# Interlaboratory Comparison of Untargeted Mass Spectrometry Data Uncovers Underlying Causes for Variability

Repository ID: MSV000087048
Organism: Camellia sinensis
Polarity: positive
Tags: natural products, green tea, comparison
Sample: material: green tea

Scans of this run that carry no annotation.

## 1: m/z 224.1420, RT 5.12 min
58.065 3
79.055 9
91.056 2
93.070 29
94.072 3
97.968 4
101.950 16
101.957 5
119.048 4
121.065 27
122.067 3
142.977 3
165.055 100
166.060 8

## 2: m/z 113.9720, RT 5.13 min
58.068 28
59.074 54
68.050 28
69.070 41
72.941 27
77.040 100
84.893 18
89.039 25
97.041 30

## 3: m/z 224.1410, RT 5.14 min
58.066 3
60.081 3
79.055 9
93.070 26
97.970 5
101.951 25
119.050 4
121.065 32
122.066 3
141.959 3
142.978 3
165.055 100
166.057 11
182.960 4

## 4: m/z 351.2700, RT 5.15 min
107.084 26
109.100 20
121.105 16
145.101 16
147.117 45
159.113 23
163.039 16
171.115 22
231.207 17
241.191 23
259.205 100
261.214 19
317.211 20
337.172 18

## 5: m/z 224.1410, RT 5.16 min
58.065 5
79.055 7
91.055 4
93.070 36
94.076 2
95.085 3
97.968 3
101.951 18
119.052 4
121.065 37
141.936 3
165.055 100
166.059 8
187.133 4

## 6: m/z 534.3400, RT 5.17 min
104.108 24
184.074 48
185.076 4
498.300 12
499.304 3
516.308 100
517.312 34
518.309 3
518.332 3

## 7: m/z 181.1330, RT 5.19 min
93.070 9
95.086 20
98.963 12
107.086 41
121.102 27
123.081 10
125.060 7
135.117 100
136.121 12
139.076 21
145.102 23
153.129 7
163.113 90
164.117 10

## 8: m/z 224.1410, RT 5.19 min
79.053 9
93.070 32
94.074 3
97.969 3
101.951 16
119.049 5
121.067 32
137.964 4
138.971 4
165.056 100
166.059 9
182.126 5
186.132 4
187.132 43

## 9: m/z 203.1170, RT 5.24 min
98.965 22
113.963 29
115.962 20
116.051 21
120.854 38
121.047 78
122.967 22
124.967 46
145.025 23
161.103 25
161.980 20
162.972 21
165.129 28
203.118 100

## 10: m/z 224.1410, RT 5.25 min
79.055 9
93.070 33
94.074 3
97.969 6
101.950 20
119.049 7
121.066 34
122.069 3
137.964 4
138.971 4
165.055 100
166.061 11
182.964 5
187.131 5

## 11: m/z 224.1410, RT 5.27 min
58.065 4
60.081 4
77.040 2
79.056 8
93.071 34
94.075 4
95.087 3
97.970 5
101.951 19
119.048 4
121.066 31
142.977 3
165.055 100
166.059 10

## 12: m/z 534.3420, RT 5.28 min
104.108 33
139.058 4
173.141 3
184.073 49
209.129 3
225.023 4
420.346 5
498.266 5
498.302 14
499.303 5
515.296 4
516.309 100
516.353 3
517.309 28

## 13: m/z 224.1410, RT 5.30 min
79.054 8
93.070 37
94.075 4
95.086 3
97.970 5
101.951 24
119.048 4
121.065 25
141.937 6
165.056 100
166.060 10
175.149 2
193.159 2

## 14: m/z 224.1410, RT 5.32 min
58.066 4
77.041 3
79.054 12
91.055 5
93.070 39
94.073 3
95.086 5
97.968 5
101.950 21
119.050 5
121.065 29
122.068 3
165.055 100
166.058 11

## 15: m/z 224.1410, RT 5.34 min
58.065 3
60.081 4
79.054 9
93.071 32
95.087 3
97.969 6
101.950 17
119.050 5
121.065 26
141.957 3
142.974 3
165.055 100
166.057 11
175.149 4

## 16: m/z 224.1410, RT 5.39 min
58.065 5
79.055 8
93.070 36
95.086 3
101.951 21
119.050 5
121.064 31
141.931 3
165.055 100
166.058 11
175.148 4
207.028 6
207.039 4
208.035 3

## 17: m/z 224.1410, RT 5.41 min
58.064 4
60.080 3
79.055 10
93.070 31
99.974 3
101.950 19
119.048 6
121.065 32
137.965 3
165.055 100
166.056 9
207.031 14
208.034 6
209.037 3

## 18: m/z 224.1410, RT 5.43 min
58.066 4
60.080 4
79.053 8
91.054 3
93.071 34
97.968 4
101.950 23
119.050 5
121.066 38
122.069 5
138.975 3
165.055 100
166.058 8
207.030 3

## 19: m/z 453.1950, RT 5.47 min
111.045 5
149.023 6
155.071 100
156.075 9
193.050 44
194.054 4
237.076 54
238.079 7
281.102 21
347.111 5
365.123 16
366.127 3
409.149 79
410.152 19

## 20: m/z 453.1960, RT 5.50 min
111.044 8
155.071 100
156.075 9
193.050 44
194.054 5
237.076 43
238.080 6
281.102 19
347.113 5
365.122 17
366.125 5
409.150 75
410.153 19
413.266 7

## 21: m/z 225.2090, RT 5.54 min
61.040 3
83.085 12
93.070 5
100.113 100
101.116 8
101.951 4
121.065 4
143.118 31
144.122 3
165.056 13

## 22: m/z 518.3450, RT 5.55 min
104.108 69
139.040 3
166.059 3
184.074 100
185.078 4
217.085 3
245.131 4
335.260 2
345.179 2
459.113 3
481.060 5
500.315 31
501.311 9
512.999 3

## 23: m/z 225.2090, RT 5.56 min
61.040 3
79.054 3
83.085 9
93.071 7
100.113 100
101.116 7
101.950 7
121.064 6
143.118 32
144.121 3
165.055 21
166.059 5

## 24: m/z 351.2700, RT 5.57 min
121.102 10
133.102 16
135.118 15
145.103 9
147.117 20
149.133 14
159.116 7
161.134 21
171.116 7
175.148 9
185.133 9
241.197 23
259.206 100
260.210 22

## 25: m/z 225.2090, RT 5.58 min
79.054 9
83.086 11
93.071 27
94.073 4
100.113 100
101.115 9
101.950 24
119.050 6
121.065 36
122.070 4
142.976 5
143.119 32
165.055 90
166.057 15

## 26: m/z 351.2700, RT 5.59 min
121.103 8
133.101 13
135.118 17
147.118 27
149.133 11
159.117 11
161.135 20
171.118 7
175.150 7
185.134 8
231.211 10
241.195 26
259.206 100
260.209 19

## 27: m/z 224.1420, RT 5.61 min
58.064 3
79.055 9
83.086 3
93.070 31
100.113 38
101.949 16
119.049 6
121.065 30
122.070 3
138.969 4
142.977 4
143.119 8
165.055 100
166.060 14

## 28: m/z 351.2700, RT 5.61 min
119.087 10
121.100 14
133.101 14
135.117 12
147.118 33
149.131 16
159.115 12
161.133 30
175.149 17
185.134 9
241.197 31
242.200 10
259.207 100
260.209 28

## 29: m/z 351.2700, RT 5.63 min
119.085 8
121.102 11
133.101 14
135.118 22
147.118 20
149.133 13
159.117 11
161.134 27
175.148 14
185.132 8
231.209 11
241.195 36
259.206 100
260.209 25

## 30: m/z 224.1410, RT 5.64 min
60.080 2
79.055 8
83.086 4
93.070 36
97.969 3
100.113 17
101.950 15
119.049 3
121.065 30
122.070 3
138.971 3
143.120 6
165.055 100
166.057 5

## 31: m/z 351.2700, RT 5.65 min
107.085 8
119.085 9
121.102 8
133.101 10
135.118 14
147.119 23
149.135 9
161.133 21
175.148 11
185.134 8
231.211 10
241.195 29
259.206 100
260.208 15

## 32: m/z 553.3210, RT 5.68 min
104.108 5
184.074 100
185.074 10
186.074 4
299.113 3
423.215 3
423.235 3
464.239 3
495.124 8
518.326 6
519.316 5
519.339 3
520.331 4
535.317 7

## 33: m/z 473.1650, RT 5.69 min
149.023 10
175.042 2
193.050 5
341.067 20
342.068 3
385.092 47
386.096 10
387.100 2
429.118 100
430.122 28
431.124 6

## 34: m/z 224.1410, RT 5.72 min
58.066 3
79.055 8
83.085 3
93.070 33
100.113 14
101.950 19
119.049 3
121.066 29
122.068 3
137.964 4
142.977 7
143.114 3
165.056 100
166.058 8

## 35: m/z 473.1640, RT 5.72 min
131.088 10
149.027 11
197.132 10
198.135 10
335.256 34
341.066 27
385.091 100
386.089 14
429.118 95
429.151 9
430.124 62
438.294 10
455.313 24
455.332 9

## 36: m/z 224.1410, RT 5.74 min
60.081 3
79.054 10
91.055 4
93.071 25
100.114 12
101.949 17
119.052 5
121.066 26
142.979 3
143.117 3
165.056 100
166.052 4
166.063 7
182.963 4

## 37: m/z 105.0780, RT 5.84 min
64.015 25
77.039 62
79.055 92
84.116 15
103.055 100

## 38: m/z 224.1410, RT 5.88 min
79.053 7
91.053 4
93.071 28
94.075 3
100.113 9
101.950 18
119.049 10
121.065 24
122.069 4
141.936 3
143.119 3
165.055 100
166.060 12
182.963 3

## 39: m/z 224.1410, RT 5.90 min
58.065 4
79.055 10
91.054 4
93.070 30
94.074 4
100.111 6
101.950 16
121.066 26
122.067 3
142.979 3
143.119 4
165.055 100
166.058 10
182.961 3

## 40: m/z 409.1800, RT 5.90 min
155.099 50
184.070 80
251.135 100
272.863 50
289.096 63
291.969 50
314.133 69
347.134 51

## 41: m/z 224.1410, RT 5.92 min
58.066 4
60.083 3
79.054 8
93.069 34
100.112 9
101.951 19
119.051 6
121.065 29
137.964 3
138.973 3
142.977 3
143.118 3
165.055 100
166.060 12

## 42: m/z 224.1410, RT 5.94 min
79.054 10
93.070 34
100.113 4
101.950 21
119.051 7
121.065 29
122.069 4
137.965 3
138.969 2
141.961 2
165.055 100
166.058 8
167.062 2
182.963 2

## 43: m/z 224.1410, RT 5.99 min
58.064 4
79.053 14
91.056 4
93.070 44
100.112 7
101.951 24
119.051 4
121.065 32
137.965 3
138.969 4
143.121 4
165.055 100
166.058 11
182.962 3

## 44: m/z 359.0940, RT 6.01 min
328.059 50
329.030 4
329.060 10
343.043 6
344.052 100
345.057 14

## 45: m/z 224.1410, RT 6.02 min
58.065 4
79.055 7
91.053 3
93.071 35
94.075 3
100.113 5
101.950 19
119.048 3
121.066 27
137.964 3
141.936 3
165.055 100
166.059 8
166.068 2

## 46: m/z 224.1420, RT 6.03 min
58.066 4
60.082 4
79.054 12
93.070 38
100.113 6
101.951 22
119.050 5
121.066 30
122.069 4
138.966 3
142.977 4
165.055 100
166.059 12
182.964 3

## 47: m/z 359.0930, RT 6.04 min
88.023 26
89.010 31
136.928 25
225.144 36
236.857 39
275.049 34
279.036 39
302.089 29
303.181 28
313.041 24
328.058 79
344.040 27
344.059 100
345.060 36

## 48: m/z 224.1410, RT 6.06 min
58.064 3
79.054 5
91.055 3
93.071 33
94.074 3
100.113 6
101.951 18
119.049 3
121.065 31
122.071 3
141.961 3
142.980 2
165.056 100
166.058 10

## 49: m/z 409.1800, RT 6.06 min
182.083 49
230.912 70
257.043 47
271.207 39
272.206 76
273.145 56
275.237 55
277.205 37
288.047 100
293.110 34
371.021 60
371.150 39
391.084 35
405.115 44

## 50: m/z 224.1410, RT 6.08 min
58.065 3
60.081 6
79.055 8
93.071 38
94.072 4
100.112 5
101.950 13
119.050 5
121.066 27
122.070 2
138.971 4
142.980 3
165.055 100
166.061 10

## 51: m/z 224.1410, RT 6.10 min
58.064 3
79.055 8
91.052 4
93.071 37
94.074 6
100.113 7
101.950 22
119.050 6
121.065 36
122.069 3
141.937 3
143.117 3
165.055 100
166.061 12

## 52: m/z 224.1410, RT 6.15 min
58.066 4
60.080 3
79.054 6
93.071 38
97.971 3
99.969 2
100.114 7
101.950 20
119.050 4
121.065 36
137.967 3
142.975 3
165.055 100
166.059 14

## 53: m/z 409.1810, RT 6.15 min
136.931 37
183.038 59
205.051 61
215.075 46
229.073 42
229.159 46
255.228 54
289.103 100
290.044 51
296.149 37
309.171 37
310.216 38
310.276 62
396.114 38

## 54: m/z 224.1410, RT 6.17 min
60.080 3
79.056 8
93.071 34
94.075 4
99.972 3
100.111 6
101.951 14
121.065 23
122.071 2
142.977 4
143.116 3
165.055 100
166.060 13
182.961 3

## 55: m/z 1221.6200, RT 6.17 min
131.051 23
191.180 14
405.316 53
406.319 15
417.316 50
418.320 15
435.326 100
436.331 30
453.335 82
454.341 32
565.361 16
583.375 48
601.391 29
629.371 15

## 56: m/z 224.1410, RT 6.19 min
58.065 4
79.054 5
91.056 3
93.071 36
94.073 5
99.970 4
100.113 6
101.951 17
121.065 29
122.071 3
137.965 5
138.967 3
165.056 100
166.059 5

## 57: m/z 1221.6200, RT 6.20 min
131.049 19
405.313 35
406.321 19
417.314 59
418.318 22
423.325 16
435.326 100
436.328 43
453.334 76
454.339 22
583.377 49
584.380 19
601.387 19
629.360 18

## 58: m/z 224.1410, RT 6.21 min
58.065 4
60.080 2
79.053 8
93.070 30
100.112 5
101.950 18
119.049 5
121.065 28
137.964 3
141.938 3
142.977 3
165.055 100
166.058 11
182.963 3

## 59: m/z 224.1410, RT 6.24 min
58.064 2
79.057 6
93.070 29
94.074 3
99.971 2
100.112 6
101.951 21
119.048 6
121.065 28
122.071 3
141.930 3
165.056 100
166.059 9
182.962 3

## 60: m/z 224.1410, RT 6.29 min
58.066 3
79.054 7
91.055 5
93.070 33
94.074 4
100.114 8
101.950 20
119.051 4
121.065 30
122.068 7
137.965 4
142.977 4
165.055 100
166.058 12

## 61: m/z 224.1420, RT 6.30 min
60.080 3
79.055 8
91.055 3
93.071 31
100.110 3
101.951 16
119.050 5
121.065 23
122.069 2
142.974 2
165.055 100
166.059 8
182.965 2

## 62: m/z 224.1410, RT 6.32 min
58.066 3
79.055 7
93.070 31
100.112 5
101.951 16
119.050 5
121.065 26
122.067 4
137.966 2
142.977 2
165.055 100
166.060 8
182.961 2

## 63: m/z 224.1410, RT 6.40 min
58.064 3
60.082 4
79.050 5
79.057 7
91.055 3
93.070 30
100.114 4
101.950 18
119.051 4
121.065 33
122.069 5
141.937 3
165.055 100
166.057 14

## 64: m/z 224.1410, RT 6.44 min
58.064 3
60.080 2
79.053 11
93.071 31
99.968 4
100.114 4
101.951 22
119.051 5
121.065 30
142.978 4
165.055 100
166.058 13
167.058 3
182.971 3

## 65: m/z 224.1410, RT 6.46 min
58.067 3
60.081 6
79.054 8
93.070 30
94.073 3
100.111 3
101.951 25
119.048 5
121.066 35
122.066 4
165.055 100
166.059 12

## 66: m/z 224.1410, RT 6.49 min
58.064 3
79.054 8
91.055 3
93.070 35
94.075 4
100.113 5
101.950 18
119.049 7
121.065 30
122.068 2
138.970 3
141.935 3
165.055 100
166.059 10

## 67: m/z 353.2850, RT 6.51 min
81.070 8
95.086 11
109.102 11
121.102 10
123.117 8
135.117 12
149.133 9
159.117 9
163.147 8
173.133 10
187.149 7
243.211 21
261.222 100
262.225 20

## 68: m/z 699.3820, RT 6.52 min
699.281 1
699.356 100
699.435 3

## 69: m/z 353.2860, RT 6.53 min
81.070 10
95.086 9
109.101 12
121.102 10
123.117 10
135.118 13
149.133 12
159.117 8
163.148 8
173.133 11
187.149 7
243.211 22
261.221 100
262.225 22

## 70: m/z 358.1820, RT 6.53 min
147.033 14
182.034 17
196.111 28
201.009 9
203.021 10
219.052 14
228.057 30
229.055 9
277.140 100
277.211 15
293.054 69
317.181 24
349.154 13
349.662 10

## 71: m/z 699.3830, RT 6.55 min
699.276 1
699.356 100
699.433 1

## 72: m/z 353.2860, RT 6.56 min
91.055 7
95.087 11
107.084 7
109.101 8
121.105 9
135.118 9
149.133 14
163.149 9
173.132 11
187.148 7
243.211 20
261.222 100
262.221 19
335.254 11

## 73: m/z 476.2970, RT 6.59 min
142.032 3
155.010 3
198.052 3
216.064 6
243.210 3
261.223 5
304.264 13
317.248 3
335.230 5
335.259 100
336.261 19
337.262 3
458.272 9
459.259 3

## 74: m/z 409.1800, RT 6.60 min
107.085 38
136.929 41
150.139 38
151.081 39
154.018 73
242.068 40
269.188 52
269.215 48
271.087 82
273.223 49
289.105 73
349.221 46
372.334 90
395.212 100

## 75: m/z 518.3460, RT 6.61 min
86.097 2
104.108 61
105.111 4
184.074 100
184.113 2
185.077 7
258.112 3
335.258 2
500.314 25
501.317 8

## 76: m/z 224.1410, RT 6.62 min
60.081 3
79.055 7
91.053 3
93.070 41
94.074 3
99.970 2
100.112 4
101.951 12
119.047 3
121.066 22
138.970 3
142.979 3
165.055 100
166.059 10

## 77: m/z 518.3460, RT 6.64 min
104.108 61
105.111 4
184.074 100
185.077 6
258.110 3
335.259 4
500.314 25
501.316 7

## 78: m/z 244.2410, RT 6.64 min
62.060 70
71.086 8
81.070 6
83.086 7
85.101 7
95.088 10
109.101 7
123.118 5
124.087 18
183.175 18
226.208 9
226.222 19
227.201 100
228.206 19

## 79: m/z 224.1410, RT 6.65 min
58.064 3
60.080 2
79.054 6
91.053 3
93.071 28
94.073 3
101.950 17
119.049 4
121.064 31
138.972 4
165.055 100
166.060 10
182.962 3

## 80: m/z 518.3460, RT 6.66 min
88.039 3
104.107 56
106.050 5
184.073 100
185.080 5
258.102 2
261.219 6
335.256 23
336.262 4
500.314 26
501.313 9
502.321 3

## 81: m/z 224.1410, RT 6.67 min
58.066 5
60.081 4
79.054 8
91.052 2
93.070 30
99.972 2
100.112 3
101.950 17
119.049 4
121.065 28
122.067 3
165.055 100
166.058 10

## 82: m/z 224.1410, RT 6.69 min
58.064 3
60.079 3
79.053 6
93.070 25
99.970 3
100.112 4
101.950 16
102.927 2
121.065 24
122.069 2
142.975 3
165.054 100
166.056 5
166.068 3

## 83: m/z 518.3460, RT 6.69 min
88.040 16
104.108 58
106.049 18
173.023 3
184.074 100
185.071 5
243.213 3
261.223 14
335.257 83
336.261 11
348.257 10
415.221 4
500.313 26
501.328 5

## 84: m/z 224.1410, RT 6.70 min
58.064 4
79.055 10
91.055 4
93.070 42
101.950 15
119.050 7
121.066 35
137.965 4
138.973 3
142.975 2
165.055 100
166.060 13

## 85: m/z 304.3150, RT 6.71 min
58.064 7
91.056 49
92.057 7
139.040 29
181.047 6
212.238 100
213.240 23

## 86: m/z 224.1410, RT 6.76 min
58.064 3
79.055 7
93.071 35
99.970 3
100.113 5
101.951 22
119.051 5
121.066 29
122.070 3
137.966 2
142.975 2
165.055 100
166.059 10
182.965 2

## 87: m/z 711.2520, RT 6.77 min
711.224 100
711.319 1

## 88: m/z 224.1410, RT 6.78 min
60.081 4
79.054 7
91.053 3
93.071 34
100.111 6
101.951 16
119.050 4
121.065 32
122.069 5
141.935 3
142.978 4
165.055 100
166.059 11
167.058 3

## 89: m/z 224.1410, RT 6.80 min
58.066 7
77.036 3
79.054 10
83.088 3
93.070 36
99.969 3
100.112 7
101.950 22
119.049 5
121.065 34
165.056 100
166.061 13
183.965 3

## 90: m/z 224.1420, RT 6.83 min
58.065 5
79.054 8
91.057 5
93.070 28
94.075 4
99.971 2
100.111 3
101.950 19
119.050 4
121.065 26
137.965 4
142.978 3
165.055 100
166.058 8

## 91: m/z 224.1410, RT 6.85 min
58.067 3
79.054 9
91.054 4
93.070 35
94.073 6
99.969 3
100.113 3
101.949 16
119.050 10
121.066 32
138.971 3
165.055 100
166.059 10
182.962 5
